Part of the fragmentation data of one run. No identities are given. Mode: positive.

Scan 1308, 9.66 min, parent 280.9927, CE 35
239.828 (100), 257.499 (4)

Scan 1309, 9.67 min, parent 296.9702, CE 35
182.941 (100), 200.869 (29), 206.065 (3), 222.941 (6), 246.046 (7), 249.143 (2), 251.174 (10), 251.969 (4), 266.978 (5), 275.137 (2), 276.117 (6), 279.035 (34), 280.232 (4), 283.223 (12), 288.686 (11), 291.107 (12)

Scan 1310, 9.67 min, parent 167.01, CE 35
99.069 (3), 121.094 (50), 127.020 (5), 148.854 (23), 155.082 (100), 158.060 (28), 161.013 (6)

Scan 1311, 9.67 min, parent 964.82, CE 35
309.966 (2), 476.090 (4), 526.602 (6), 549.354 (3), 588.855 (10), 589.953 (4), 702.737 (3), 704.908 (21), 718.950 (8), 719.607 (4), 720.822 (14), 735.552 (5), 736.891 (6), 832.663 (7), 834.791 (43), 848.685 (65), 849.766 (21), 850.743 (100), 869.752 (7), 900.501 (4), 955.849 (18)

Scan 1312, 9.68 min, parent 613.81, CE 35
214.835 (62), 216.071 (5), 435.373 (9), 466.985 (34), 479.120 (7), 482.834 (100), 483.981 (58), 485.039 (16), 497.472 (5), 498.453 (12), 499.065 (66), 499.900 (32), 500.556 (37), 502.072 (14), 506.074 (27), 517.130 (14), 539.102 (14), 540.225 (67), 541.008 (22), 549.299 (10), 554.543 (5), 558.114 (8), 558.842 (18), 566.838 (93), 568.043 (52), 574.055 (52), 576.052 (9), 584.218 (32), 585.364 (50), 586.074 (52), 604.035 (23)

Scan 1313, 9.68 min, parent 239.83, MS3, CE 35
199.002 (100), 216.894 (11)

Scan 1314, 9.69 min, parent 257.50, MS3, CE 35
198.321 (100)

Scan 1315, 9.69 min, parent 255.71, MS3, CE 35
140.921 (20), 155.031 (23), 198.961 (12), 214.776 (100), 237.038 (38), 237.888 (59)

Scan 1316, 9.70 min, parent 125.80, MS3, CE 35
84.840 (100)

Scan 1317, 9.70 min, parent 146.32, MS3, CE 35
125.818 (100)

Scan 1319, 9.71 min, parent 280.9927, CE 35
239.877 (100), 257.688 (3)

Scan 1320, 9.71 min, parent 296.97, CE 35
168.975 (4), 182.895 (100), 195.207 (3), 200.879 (19), 215.048 (4), 222.848 (2), 248.053 (3), 251.150 (32), 253.222 (17), 255.799 (16), 267.092 (3), 269.038 (18), 270.022 (6), 276.050 (17), 279.021 (13), 279.987 (5), 283.082 (21)

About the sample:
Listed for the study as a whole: food metagenome, blank sample
Mass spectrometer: LTQ-FT (Thermo Fisher Scientific)
Sample: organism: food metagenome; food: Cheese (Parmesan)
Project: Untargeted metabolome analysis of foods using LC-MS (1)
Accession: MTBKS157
